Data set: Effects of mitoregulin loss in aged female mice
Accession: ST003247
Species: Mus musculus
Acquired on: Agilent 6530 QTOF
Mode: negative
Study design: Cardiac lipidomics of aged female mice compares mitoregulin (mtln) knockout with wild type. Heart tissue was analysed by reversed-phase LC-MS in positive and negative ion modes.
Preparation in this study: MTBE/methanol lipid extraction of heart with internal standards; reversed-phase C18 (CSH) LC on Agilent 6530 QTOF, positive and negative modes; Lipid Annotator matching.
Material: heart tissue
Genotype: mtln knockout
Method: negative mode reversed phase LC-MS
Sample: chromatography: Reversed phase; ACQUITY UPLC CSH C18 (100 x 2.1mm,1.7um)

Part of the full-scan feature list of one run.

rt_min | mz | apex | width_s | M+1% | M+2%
4.49 | 100.9 | 3.3e2 | 11 | - | -
4.52 | 313.1 | 4.8e2 | 3 | - | -
4.52 | 446.3 | 4.2e2 | 5 | - | -
4.52 | 493.2 | 3.0e2 | 4 | - | -
4.55 | 564.3 | 4.8e2 | 4 | - | -
4.55 | 473.3 | 3.8e2 | 14 | - | -
4.55 | 722.6 | 3.6e2 | 4 | - | -
4.60 | 492.3 | 4.9e2 | 6 | - | -
4.65 | 682.4 | 3.1e2 | 3 | - | -
4.66 | 641.1 | 4.6e2 | 3 | - | -
4.69 | 760.4 | 3.4e2 | 3 | - | -
4.71 | 318.7 | 2.5e2 | 10 | - | -
4.78 | 276.8 | 3.1e2 | 14 | - | -
4.80 | 269.2 | 3.0e2 | 4 | - | -
4.88 | 568.4 | 2.7e2 | 21 | - | -
4.93 | 815.5 | 5.3e2 | 8 | - | -
4.98 | 624.4 | 3.3e2 | 4 | - | -
5.05 | 404.3 | 3.5e2 | 3 | - | -
5.06 | 888.5 | 5.4e2 | 4 | 49 | -
5.06 | 585.3 | 5.2e2 | 4 | - | -
5.06 | 590.4 | 3.3e2 | 4 | - | -
5.12 | 1367.7 | 3.9e2 | 3 | - | -
5.18 | 822.5 | 4.6e2 | 6 | - | -
5.18 | 933.5 | 3.0e2 | 6 | - | -
5.19 | 100.9 | 4.8e2 | 9 | - | -
5.19 | 242.2 | 4.7e2 | 5 | - | -
5.19 | 628.5 | 2.9e2 | 4 | - | -
5.20 | 459.2 | 5.5e2 | 5 | - | -
5.27 | 710.4 | 5.4e2 | 4 | - | -
5.33 | 870.5 | 4.7e2 | 7 | - | -
5.39 | 978.6 | 3.2e2 | 3 | - | -
5.41 | 951.6 | 4.4e2 | 3 | - | -
5.43 | 449.3 | 3.2e2 | 14 | - | -
5.44 | 318.7 | 2.4e2 | 4 | - | -
5.45 | 866.6 | 5.1e2 | 6 | - | -
5.49 | 609.5 | 4.0e2 | 4 | - | -
5.52 | 553.2 | 4.4e2 | 4 | - | -
5.58 | 618.5 | 4.8e2 | 4 | - | -
5.61 | 346.2 | 5.4e2 | 3 | - | -
5.63 | 894.6 | 4.4e2 | 25 | - | -
5.63 | 663.2 | 3.6e2 | 5 | - | -
5.70 | 793.5 | 3.6e2 | 6 | - | -
5.71 | 869.5 | 3.7e2 | 6 | - | -
5.74 | 817.5 | 5.0e2 | 6 | 82 | -
5.74 | 501.2 | 3.3e2 | 6 | - | -
5.76 | 663.1 | 4.0e2 | 4 | - | -
5.77 | 652.5 | 4.8e2 | 4 | - | -
5.82 | 846.5 | 3.0e2 | 11 | - | -
5.86 | 440.4 | 4.5e2 | 4 | - | -
5.88 | 743.5 | 3.5e2 | 10 | - | -
5.90 | 449.3 | 4.0e2 | 20 | - | -
5.91 | 492.4 | 3.3e2 | 9 | - | -
5.93 | 899.6 | 4.8e2 | 4 | - | -
5.94 | 789.1 | 4.1e2 | 4 | - | -
5.94 | 409.3 | 3.8e2 | 19 | - | -
5.97 | 875.6 | 3.2e2 | 4 | - | -
5.99 | 807.5 | 2.8e2 | 11 | - | -
6.01 | 705.4 | 2.9e2 | 6 | - | -
6.04 | 632.5 | 4.5e2 | 3 | - | -
6.04 | 856.5 | 3.0e2 | 4 | - | -
6.06 | 485.3 | 3.2e2 | 6 | - | -
6.09 | 907.5 | 3.1e2 | 4 | - | -
6.12 | 811.5 | 4.2e2 | 4 | - | -
6.13 | 1205.7 | 3.8e2 | 4 | - | -
6.14 | 661.3 | 4.0e2 | 5 | - | -
6.16 | 786.5 | 3.8e2 | 6 | - | -
6.16 | 449.3 | 3.5e2 | 11 | - | -
6.19 | 492.4 | 3.2e2 | 10 | - | -
6.22 | 956.5 | 2.8e2 | 3 | - | -
6.23 | 864.5 | 3.4e2 | 3 | - | -
6.23 | 770.5 | 3.0e2 | 6 | - | -
6.25 | 814.5 | 3.3e2 | 5 | - | -
6.27 | 1590.0 | 4.4e2 | 3 | 99 | -
6.28 | 797.5 | 4.7e2 | 8 | - | -
6.28 | 943.6 | 3.5e2 | 9 | - | -
6.28 | 804.5 | 3.4e2 | 4 | - | -
6.29 | 819.5 | 3.1e2 | 6 | - | -
6.32 | 807.5 | 3.0e2 | 6 | - | -
6.33 | 765.6 | 3.3e2 | 4 | - | -
6.35 | 902.5 | 5.2e2 | 13 | 66 | -
6.35 | 377.3 | 2.6e2 | 10 | - | -
6.36 | 1104.8 | 4.5e2 | 4 | 73 | -
6.38 | 832.5 | 5.5e2 | 6 | - | -
6.41 | 239.1 | 4.1e2 | 4 | - | -
6.46 | 821.5 | 3.6e2 | 13 | - | -
6.49 | 583.3 | 4.3e2 | 11 | - | -
6.51 | 778.6 | 3.9e2 | 3 | - | -
6.54 | 444.3 | 3.0e2 | 22 | - | -
6.55 | 996.7 | 4.6e2 | 5 | - | -
6.55 | 791.5 | 3.5e2 | 8 | - | -
6.58 | 894.6 | 4.5e2 | 6 | - | -
6.59 | 871.5 | 4.7e2 | 6 | 51 | -
6.60 | 713.5 | 3.1e2 | 4 | - | -
6.63 | 832.5 | 4.0e2 | 7 | - | -
6.65 | 784.5 | 3.7e2 | 4 | - | -
6.70 | 902.6 | 3.7e2 | 4 | - | -
6.74 | 1189.8 | 5.0e2 | 10 | 93 | -
6.76 | 806.5 | 3.7e2 | 4 | - | -
6.77 | 235.8 | 4.6e2 | 3 | - | -
6.77 | 137.2 | 4.5e2 | 4 | - | -
